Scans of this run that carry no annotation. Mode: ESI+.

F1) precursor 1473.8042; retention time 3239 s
#mass  rel_int %
734.6449  9
735.7072  42
736.6511  59
737.7123  100
738.6355  41
739.5687  10
749.8406  20
750.6570  7
751.7258  11
920.8408  4
921.5525  10
922.6948  7
1415.1086  5
1468.2567  5

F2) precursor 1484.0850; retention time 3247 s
#mass  rel_int %
570.5406  2
734.5001  35
735.6956  100
736.6549  51
747.7013  8
748.7948  24
749.6342  12
750.7625  5
753.6854  45
764.4644  3
1103.7517  2
1470.1494  10

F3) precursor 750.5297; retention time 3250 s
#mass  rel_int %
173.0861  10
197.8727  18
198.9341  20
216.0984  11
221.0746  13
284.1865  9
364.3317  100
365.2997  99
366.4378  89
386.3157  49
387.3538  78
732.5670  24

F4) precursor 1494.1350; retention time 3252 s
#mass  rel_int %
732.7606  3
734.6363  89
748.6353  13
758.7038  2
760.6035  100
761.6123  5
762.6728  3
774.6078  16
845.7950  2
917.6863  6
943.6611  8
944.6532  6
945.7004  4
1435.1498  5

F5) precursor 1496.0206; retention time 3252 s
#mass  rel_int %
734.6060  51
735.5780  97
736.6061  64
737.6580  13
748.5858  10
749.6147  15
750.6530  9
760.5707  53
761.5886  100
762.5909  72
763.6026  13
775.5710  15
776.7322  14
945.6814  9

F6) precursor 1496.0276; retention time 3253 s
#mass  rel_int %
734.6468  86
735.6105  86
736.5970  10
748.6870  12
749.6974  13
760.6217  89
761.6063  100
762.5995  16
774.6367  11
775.6563  16
917.6655  6
943.6637  6
944.7075  7
1436.1676  8

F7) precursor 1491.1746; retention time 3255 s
#mass  rel_int %
573.4473  2
697.4344  2
698.4711  2
713.6490  4
731.6422  55
745.7181  2
756.5945  5
757.5150  2
760.5887  69
761.6022  3
774.6315  6
914.8392  4
943.5992  100
944.6887  2

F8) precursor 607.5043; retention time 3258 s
#mass  rel_int %
149.1818  21
201.2510  17
203.1293  13
223.2146  18
266.3298  22
277.3325  47
279.2783  100
351.1889  16
451.5428  21
459.5461  21
477.5049  30
482.4609  17
507.7354  17
571.7244  20

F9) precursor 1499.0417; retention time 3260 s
#mass  rel_int %
98.9841  1
104.1066  1
124.9996  4
184.0728  100
185.0763  22
186.0770  12
187.0803  2
198.0898  2
1298.4496  2
1403.2748  1

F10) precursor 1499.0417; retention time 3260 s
#mass  rel_int %
734.6620  19
735.5955  62
736.6286  100
737.6672  67
738.5944  22
749.6614  15
750.6028  16
760.6111  15
761.6431  67
762.6052  82
763.6999  69
764.6663  21
776.7156  13
777.6882  14

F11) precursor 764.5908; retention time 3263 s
#mass  rel_int %
104.1068  1
124.9996  3
127.0035  1
184.0729  100
185.0765  43
186.0772  44
187.0805  11
188.0814  2

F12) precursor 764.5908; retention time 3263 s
#mass  rel_int %
184.1546  100
185.0771  41
187.0665  6
188.0837  6
492.3074  1

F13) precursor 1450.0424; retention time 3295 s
#mass  rel_int %
361.2773  10
362.3326  7
364.2687  26
365.1794  18
366.2701  4
583.5601  5
584.5766  9
585.6260  6
724.5424  51
725.5574  100
726.6233  47
947.2091  4
947.8358  12
948.8075  18

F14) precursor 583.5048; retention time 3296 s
#mass  rel_int %
267.1890  42
279.2769  100
285.1109  63
419.2983  25
471.4880  23
475.3552  18
491.3899  49
492.0355  31
499.5246  45
509.5841  56
519.7933  29
529.5859  23
547.6721  17
565.5337  42

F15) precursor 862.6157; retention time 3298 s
#mass  rel_int %
184.0893  100
185.0403  22
186.0984  11
504.2399  2
532.5255  2
551.4130  9
608.7787  5
620.5798  4
651.5677  10
655.7026  8
677.4755  8
679.6145  3
764.7739  3
775.6523  3

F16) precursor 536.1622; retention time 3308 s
#mass  rel_int %
147.0654  5
149.0446  69
167.0551  14
221.0839  14
223.0631  11
225.0425  6
239.0945  6
281.0506  86
299.0611  100
326.9650  9
341.0172  11
344.9757  30
359.0279  15
415.0358  33

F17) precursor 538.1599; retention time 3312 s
#mass  rel_int %
149.0445  100
151.0413  25
167.0549  17
221.0836  14
281.0505  60
282.0508  29
283.0477  64
299.0610  72
300.0615  36
301.0581  83
344.9752  13
346.9731  36
361.0253  17
417.0337  47

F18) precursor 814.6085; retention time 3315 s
#mass  rel_int %
104.1066  1
124.9995  4
127.0038  1
184.0729  100
185.0766  40
186.0772  38
187.0805  9
188.0813  1

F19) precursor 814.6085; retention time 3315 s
#mass  rel_int %
184.0033  100
185.0170  79
186.0010  64
187.0356  15
188.0234  5
409.3441  2
527.5414  1
529.4453  1
629.6703  3
673.4590  3
675.0907  2
716.6222  2
771.6107  1

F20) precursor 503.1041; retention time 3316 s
#mass  rel_int %
147.0651  7
149.0445  100
167.0549  20
221.0836  18
239.0942  7
281.0504  52
283.0309  1
299.0609  59
324.9855  2
326.9642  11
341.0169  9
344.9754  45
359.0276  14
415.0353  16

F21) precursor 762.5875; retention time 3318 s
#mass  rel_int %
184.0425  100
185.0408  14
186.0446  5
385.3673  16
483.2870  10
744.6625  10
753.2655  2

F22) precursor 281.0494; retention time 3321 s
#mass  rel_int %
109.1009  1
245.2258  1
265.0190  14
266.9985  3
281.0504  100

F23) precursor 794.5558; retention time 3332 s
#mass  rel_int %
95.0855  5
109.1020  5
184.0727  90
201.8574  5
252.2674  11
253.2679  5
264.2681  99
265.2712  100
266.2744  23
282.2795  13
283.2831  11
328.3679  5
615.5944  5
653.5419  45

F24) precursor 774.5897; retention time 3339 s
#mass  rel_int %
184.0200  43
198.0638  6
211.0112  4
375.3633  7
424.1194  5
445.2286  7
464.5416  5
508.2693  9
518.6759  6
633.8617  22
649.7903  16
650.6761  100
674.7000  5
676.6919  93

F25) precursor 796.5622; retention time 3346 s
#mass  rel_int %
183.9996  8
264.1727  5
530.5213  4
592.1981  2
613.6898  2
616.8210  5
627.6500  9
652.8748  6
653.6348  17
654.6600  22
655.6198  100
737.6718  3
753.7299  5
778.7401  4

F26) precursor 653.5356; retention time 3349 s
#mass  rel_int %
143.0683  10
159.0580  12
169.1121  11
171.0829  15
183.0863  10
185.0732  11
199.0962  11
201.1733  10
225.1964  10
268.1959  10
341.2886  68
342.2877  100
343.2788  45
368.3259  13

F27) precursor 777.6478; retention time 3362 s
#mass  rel_int %
183.9961  32
185.1089  28
186.0621  5
418.3404  5
542.1062  16
616.6201  36
635.7651  17
637.5751  100
638.6970  11
680.7211  2

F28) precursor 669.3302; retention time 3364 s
#mass  rel_int %
283.2731  7
284.1901  2
293.9600  2
295.2748  92
311.3739  9
312.3543  13
340.1021  41
368.3584  3
423.4153  2
461.7594  2
545.6747  2
648.5869  2
650.6530  5
652.2893  100

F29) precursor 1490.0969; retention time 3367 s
#mass  rel_int %
603.6302  92
604.6667  94
605.5408  36
606.7274  1
744.3442  40
745.5501  100
746.6505  40
758.7339  1
770.7548  5
1291.8076  4
1348.8029  3
1431.7740  3
1472.2462  4

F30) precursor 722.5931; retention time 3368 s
#mass  rel_int %
184.0125  100
184.9828  40
364.3812  3
472.2288  3
539.6675  4
599.8695  6
625.6231  11
635.5659  7

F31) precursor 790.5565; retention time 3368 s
#mass  rel_int %
370.6996  7
450.5048  12
468.3354  9
601.7269  7
605.7080  24
649.6589  100
747.6260  21

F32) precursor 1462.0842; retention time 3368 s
#mass  rel_int %
95.0860  6
124.9998  6
184.0728  100
383.7758  4
577.5183  49
603.5325  57
607.1942  3
651.5131  4
652.5073  5
922.7586  3
995.1191  5
1149.2644  3
1214.8229  4
1298.0728  11

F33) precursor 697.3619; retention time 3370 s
#mass  rel_int %
195.2002  41
213.0794  68
374.4472  50
413.1929  61
424.3615  38
452.3693  51
552.5970  100
572.6926  38
573.6293  62
585.3668  60
599.5184  75
600.4534  46
678.9531  41
679.5891  72

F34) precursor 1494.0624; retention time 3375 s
#mass  rel_int %
603.6279  2
627.5642  5
718.6442  4
719.9154  7
720.6191  100
734.6224  15
744.5118  2
768.5960  4
774.5659  71
775.6835  6
788.6461  16
903.6625  3
957.7037  12
1435.1213  5

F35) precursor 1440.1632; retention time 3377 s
#mass  rel_int %
621.9865  2
718.5566  8
720.5715  100
721.5440  18
732.5070  4
734.6132  20
903.6901  26
904.6439  6
1285.0652  23
1292.9781  4
1381.1648  9

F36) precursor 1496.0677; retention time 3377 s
#mass  rel_int %
720.5914  100
721.5894  92
722.5573  13
734.6327  10
735.6446  9
774.6054  59
775.6008  73
776.6246  11
788.6827  13
789.7531  17
904.7103  4
957.6713  8
958.7683  13
1436.1014  9

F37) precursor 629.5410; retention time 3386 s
#mass  rel_int %
172.1145  1
203.1749  3
204.1351  3
269.2245  4
270.1617  6
271.2668  3
341.2830  52
342.2573  100
343.2467  60
344.2740  3
345.2260  1
395.3478  1
396.3683  2
397.4122  1

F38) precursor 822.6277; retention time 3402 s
#mass  rel_int %
184.0293  100
185.0645  12
186.0574  2
462.3153  2
495.1730  3
630.6838  2
639.6145  3
642.6517  7
644.6893  1
660.8384  3
681.8901  2
763.8612  8
779.6914  7
804.7371  4

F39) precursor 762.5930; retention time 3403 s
#mass  rel_int %
184.0172  100
184.8918  13
262.2643  4
343.2894  5
380.3320  3
479.3045  7
509.2981  3
582.6663  16
584.6852  7
587.4236  3
600.7986  3
664.7892  4
744.9484  3
762.5825  24

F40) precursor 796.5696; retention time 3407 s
#mass  rel_int %
184.0094  100
185.0557  9
591.7625  7
615.4960  6
616.6356  12
618.6871  7
634.7451  14
653.6766  11
654.6588  9
655.5356  71
737.5575  58
753.6924  13
778.5510  7
779.5089  5

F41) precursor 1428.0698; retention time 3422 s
#mass  rel_int %
313.2228  9
364.3699  71
365.2825  15
389.2554  36
454.9485  5
611.4797  35
676.5979  19
752.6216  100
869.9755  5
898.9084  9
975.0526  25
1185.7046  5
1194.3704  7

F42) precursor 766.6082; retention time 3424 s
#mass  rel_int %
98.9840  2
104.1070  2
124.9996  7
126.0028  1
127.0038  3
184.0729  100
185.0765  43
186.0772  46
187.0805  10
188.0812  1

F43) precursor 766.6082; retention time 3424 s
#mass  rel_int %
184.0012  100
185.0465  41
186.0683  52
187.0429  11
188.1822  2
484.4052  1
507.2408  2
509.3316  3
528.5018  3
586.7075  3
611.5970  2
625.5879  7
668.6129  4
748.5847  4

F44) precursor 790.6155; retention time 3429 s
#mass  rel_int %
183.9829  100
185.0821  33
185.9878  14
406.3636  4
551.3271  1
605.6935  2
635.5231  4
649.6112  8
747.4384  6
772.5591  2

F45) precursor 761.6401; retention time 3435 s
#mass  rel_int %
91.9650  5
180.8853  5
184.0730  100
185.0768  16
186.0772  7
204.7963  4
206.9267  5
333.0177  6
347.2856  5
414.7119  5
480.1863  5
564.0602  5
582.0371  5
595.6435  6

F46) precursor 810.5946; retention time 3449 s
#mass  rel_int %
144.9858  3
146.9813  100
181.9120  4
182.8367  4
183.0361  4
184.0721  15
474.3747  5
605.5474  34
627.5327  62
649.4046  4
751.5183  21
810.5881  7

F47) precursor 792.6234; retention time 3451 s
#mass  rel_int %
124.9996  3
164.0082  1
184.0729  100
185.0766  41
186.0773  42
187.0806  9
188.0810  1
651.5341  1

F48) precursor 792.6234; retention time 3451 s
#mass  rel_int %
183.9930  100
185.0394  52
185.9978  53
187.0790  14
188.0928  4
508.3612  1
527.0085  2
527.7499  1
612.5764  2
630.6913  2
651.5715  51
652.3549  8
669.6292  2
749.6854  10

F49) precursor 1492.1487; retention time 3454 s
#mass  rel_int %
436.2737  3
724.6877  10
788.5818  100
789.5732  49
790.6752  39
1443.1497  4

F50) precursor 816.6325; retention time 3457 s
#mass  rel_int %
184.0716  100
185.1546  19
186.0543  17
220.1930  2
378.1071  2
388.3681  4
415.4740  3
422.1588  6
486.2584  6
503.1649  13
506.4734  2
675.6010  20
718.0587  4
773.5892  30

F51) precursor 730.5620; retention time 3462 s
#mass  rel_int %
95.0854  6
97.1010  4
109.1011  4
111.1166  3
121.1009  4
135.1161  5
292.2991  4
293.3018  7
339.2886  63
340.2919  100
341.2944  62
390.2752  10
391.2794  15
392.2816  11

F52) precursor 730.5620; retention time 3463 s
#mass  rel_int %
339.2529  14
340.2746  20
341.2714  11
365.3214  1
366.3254  1
390.2947  62
391.2644  100
392.2462  58
463.1567  1
589.5549  15
711.7061  4
712.5697  26

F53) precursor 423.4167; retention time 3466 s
#mass  rel_int %
128.9249  20
141.8736  6
265.2491  22
331.3903  21
349.2838  36
359.2806  27
369.3799  100

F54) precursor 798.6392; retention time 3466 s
#mass  rel_int %
95.0858  3
120.9658  18
121.1010  3
145.9964  4
164.0078  23
184.0728  100
185.0756  3
307.2992  9
445.2695  4
487.2215  13
635.5328  2
657.5186  35
675.5269  5
755.4962  29

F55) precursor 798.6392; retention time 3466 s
#mass  rel_int %
184.0546  2
266.2994  2
326.8574  2
370.4519  2
414.3891  3
505.4057  16
617.7205  5
657.6023  21
675.5236  9
755.5713  100
756.3739  5

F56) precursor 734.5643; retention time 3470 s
#mass  rel_int %
184.0430  2
294.3115  100
297.3517  2
356.3452  1
374.2138  1
430.5262  3
448.2537  7
449.4278  1
467.3929  1
580.8037  1
610.6890  2
622.6610  1
691.6992  2
734.5729  74

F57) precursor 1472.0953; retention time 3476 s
#mass  rel_int %
361.3236  9
392.3232  38
579.5079  75
580.2554  4
611.7211  3
718.7616  4
720.5245  63
750.7139  5
752.6970  100
942.7075  4
969.0985  6
970.3036  9
971.0988  17
1428.9104  3

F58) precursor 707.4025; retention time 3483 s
#mass  rel_int %
277.2740  12
286.2563  10
303.2753  7
322.0012  19
333.3919  42
350.7988  10
351.4046  100
439.2374  16
528.6302  8
569.4373  11
587.6252  9
609.6014  28
686.5222  11
690.4307  37

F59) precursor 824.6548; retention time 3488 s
#mass  rel_int %
124.9991  2
184.0728  100
185.0763  13
186.0771  5
252.2673  2
264.2678  15
278.2835  1
644.6270  1

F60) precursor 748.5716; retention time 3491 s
#mass  rel_int %
184.1178  62
280.1665  12
364.2070  8
436.1801  6
480.3987  4
579.5713  16
606.6930  10
607.6077  100
650.7430  8
651.5804  11
656.8777  1
704.4128  11
729.7670  3
730.5216  15

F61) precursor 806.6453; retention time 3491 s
#mass  rel_int %
95.0854  4
109.1010  3
121.1009  3
124.9995  2
135.1165  2
184.0729  32
250.2522  9
252.2679  17
262.2526  43
264.2680  100
266.2835  3
280.2628  4
282.2785  9
628.6022  2

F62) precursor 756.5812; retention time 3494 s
#mass  rel_int %
390.4342  8
392.0638  6
393.2955  5
478.4967  4
573.6586  8
575.8993  7
613.6614  5
614.6849  30
615.6870  100
657.7719  7
659.7346  4
697.5841  33
737.7181  17
738.7928  7

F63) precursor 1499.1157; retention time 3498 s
#mass  rel_int %
390.3205  6
391.3371  5
605.5480  73
606.5894  76
607.6694  11
613.5356  64
614.6042  55
746.5640  47
747.5986  43
748.5610  5
753.4707  7
754.5637  100
755.6106  92
796.8489  8

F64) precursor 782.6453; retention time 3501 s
#mass  rel_int %
124.9997  3
146.9809  2
184.0728  100
250.2519  2
251.2547  2
252.2562  1
262.2523  15
263.2556  16
264.2570  4
281.2679  1
562.3425  1
599.4958  1
602.5791  2

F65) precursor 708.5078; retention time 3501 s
#mass  rel_int %
439.2012  2
440.2048  3
495.2642  26
496.2677  49
551.3270  33
552.3304  100
607.3896  13
608.3925  77
663.4499  1
664.4555  21

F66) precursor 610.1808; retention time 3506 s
#mass  rel_int %
149.0446  23
167.0550  5
221.0839  36
239.0945  16
266.9984  7
281.0506  19
282.2789  4
285.0090  43
299.0611  23
344.9757  6
355.0693  100
400.9839  15
415.0356  9
418.9945  9

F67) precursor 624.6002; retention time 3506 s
#mass  rel_int %
262.2621  23
264.2867  61
266.2657  16
283.2648  13
439.2817  22
443.3379  18
447.1171  18
454.3959  19
473.6966  19
543.3320  18
566.8809  15
568.4425  23
606.5944  100
607.4323  28

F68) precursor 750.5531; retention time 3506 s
#mass  rel_int %
109.1012  4
164.0074  6
184.0726  37
281.3018  5
355.0673  6
361.2724  13
387.2881  7
605.5161  6
606.5558  7
607.3644  4
607.5563  37
608.5590  28
609.5632  100
707.4973  10

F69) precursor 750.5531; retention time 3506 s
#mass  rel_int %
361.3018  2
364.2171  5
365.2615  3
386.1475  1
390.2587  6
605.6665  3
606.5405  12
607.6013  41
608.5894  51
609.5751  100
627.4911  1
663.4852  2
707.4967  7
732.6921  2

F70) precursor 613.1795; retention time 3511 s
#mass  rel_int %
149.0446  38
221.0837  45
222.0845  29
223.0803  24
285.0088  38
286.0092  37
287.0059  36
288.0060  23
301.0581  20
355.0691  41
356.0695  86
357.0666  93
358.0668  100
403.9811  20

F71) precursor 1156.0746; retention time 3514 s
#mass  rel_int %
332.1841  7
373.3092  8
499.2982  6
504.2794  7
523.4486  10
539.4487  7
572.2974  10
588.6702  53
589.5685  100
590.6914  9
871.6095  6
888.7552  8
1122.7006  11
1137.9945  21

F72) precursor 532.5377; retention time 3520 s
#mass  rel_int %
137.1266  3
264.2443  47
265.2313  100
266.2227  66
266.8668  5
285.2194  4
309.3429  4
402.0495  2
473.4297  8
514.3846  4

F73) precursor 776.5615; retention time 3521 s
#mass  rel_int %
184.0834  24
187.0979  5
385.2170  44
392.3596  100
465.4412  9
466.3254  4
483.2886  4
538.4527  9
596.6349  5
630.6194  3
635.6292  10
733.6420  54
758.6884  24

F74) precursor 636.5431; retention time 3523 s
#mass  rel_int %
180.1002  12
307.2673  12
308.3060  36
311.2502  16
313.2812  11
340.0535  19
451.3413  12
495.3929  16
544.1788  11
572.6315  11
580.6431  24
601.3978  21
618.4871  52
619.5446  100

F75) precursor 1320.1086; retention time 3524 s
#mass  rel_int %
630.8643  48
666.1052  40
675.3909  29
727.4326  99
886.5438  32
934.6863  34
1158.9050  71
1215.0421  100
1260.0038  36
1273.1918  72
1277.6615  30
1301.6355  44
1302.9528  86
1310.5518  80

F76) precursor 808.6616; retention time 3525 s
#mass  rel_int %
104.1085  1
124.9995  3
184.0730  100
185.0766  11
186.0777  8
264.2682  13
331.2748  1
365.8145  1
378.4641  1
464.3561  1
508.4979  1
552.9902  1
604.5926  1
694.0138  1

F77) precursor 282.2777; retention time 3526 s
#mass  rel_int %
83.0397  6
135.0744  9
137.1058  4
149.1510  5
163.1266  9
165.1052  21
181.1269  5
193.1417  4
211.2541  34
247.2228  63
252.3004  100
255.2082  5
265.3145  83
266.3063  24

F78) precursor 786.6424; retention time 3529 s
#mass  rel_int %
184.0586  25
292.1630  3
294.2408  100
448.3337  9
459.4814  3
491.4129  2
504.1804  2
505.1700  3
522.2673  4
688.6479  4
715.8713  5
727.6405  13
743.5020  11
768.5818  4

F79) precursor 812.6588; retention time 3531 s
#mass  rel_int %
95.0854  2
110.0210  2
120.9658  11
124.9996  3
146.9816  3
184.0729  100
185.0764  10
186.0773  3
207.9975  63
605.5483  16
607.5627  1
627.5317  6
629.5415  2
714.4680  2

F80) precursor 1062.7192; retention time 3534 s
#mass  rel_int %
412.2665  8
424.1068  24
425.7483  7
428.3137  5
436.1353  5
452.1430  6
480.3504  11
498.2978  100
499.2197  6
641.5728  12
905.5396  4
1018.7596  9
1019.4447  7
1044.9022  15

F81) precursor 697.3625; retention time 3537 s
#mass  rel_int %
209.1998  2
305.2702  16
311.2968  3
312.3538  1
323.2982  100
339.9744  26
599.5532  2
677.8552  1
679.0410  5
680.2829  64
680.9066  3

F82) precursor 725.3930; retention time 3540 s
#mass  rel_int %
364.1961  10
365.2125  17
412.2531  14
413.2036  10
483.4614  18
563.7096  22
601.5288  16
605.6233  17
627.6816  100
667.2375  14
681.5498  79
682.6267  53
706.5442  8
707.4905  17

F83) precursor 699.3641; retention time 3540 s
#mass  rel_int %
294.3459  6
307.2083  6
311.3829  6
319.2708  8
323.3993  46
324.3308  33
341.0826  7
387.1247  5
573.6146  6
616.9471  5
641.7555  11
657.2452  13
681.8321  27
682.4902  100

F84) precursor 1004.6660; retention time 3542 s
#mass  rel_int %
372.1369  15
373.0165  20
384.1473  17
550.4534  19
602.3226  31
665.5201  14
786.5115  23
834.5403  32
858.8125  19
948.6958  100
961.8646  14
985.8800  33
986.7776  33
1004.6593  52

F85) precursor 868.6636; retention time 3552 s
#mass  rel_int %
183.9632  100
184.9372  25
185.9732  8
207.9876  2
524.4358  2
525.4033  3
526.4202  2
583.4194  3
584.2088  5
661.7111  5
683.6793  10
770.6539  3
781.6620  4
809.4487  2

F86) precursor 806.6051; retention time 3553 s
#mass  rel_int %
183.9656  5
390.3381  20
391.3649  14
417.3983  8
418.3293  9
450.5141  8
497.2876  100
498.2490  30
551.4205  23
552.5790  22
627.4618  36
645.1758  7
666.6647  18
789.6038  9

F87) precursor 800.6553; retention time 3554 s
#mass  rel_int %
184.0517  95
184.9789  9
282.3491  18
350.3596  14
398.3770  13
508.8583  12
602.6594  16
617.6200  12
620.6357  40
638.7288  75
659.7112  47
677.5610  11
681.5620  9
757.5363  100

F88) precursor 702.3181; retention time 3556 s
#mass  rel_int %
311.0893  3
313.3235  11
325.3651  3
339.2724  28
364.2629  100
365.2260  1
390.2655  65
392.3349  8
561.3807  2
683.6415  5
684.6104  22
685.5112  3

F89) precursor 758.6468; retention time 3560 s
#mass  rel_int %
146.9812  2
184.0729  100
266.2838  4
284.2940  10
294.3148  13
299.0587  1
302.3047  4
312.3260  3
560.5776  3
578.5858  55
596.5965  6
617.5774  8

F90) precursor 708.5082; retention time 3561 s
#mass  rel_int %
181.2021  52
210.1834  24
221.1334  22
227.0917  19
237.1871  31
383.3003  23
396.6851  32
422.3719  20
457.0416  38
568.4464  48
611.6572  33
647.4996  49
651.6460  30
663.5311  100

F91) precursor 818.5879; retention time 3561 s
#mass  rel_int %
95.0854  7
111.9999  4
120.9659  33
124.9998  7
156.8087  4
164.0078  26
184.0728  100
297.8048  4
355.7953  4
512.5720  4
533.1023  4
655.5774  9
677.5482  11
782.6923  4

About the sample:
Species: Mus musculus
Mass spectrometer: LTQ Orbitrap Velos
Time: 2 days
Method: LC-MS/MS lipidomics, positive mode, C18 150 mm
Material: brain cortex
Treatment: mock (PBS)
Strain: C57BL/6J
Extract: MPLEx chloroform/methanol, lipid phase
Data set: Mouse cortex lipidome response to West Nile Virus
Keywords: omics, lipidomics, WNV
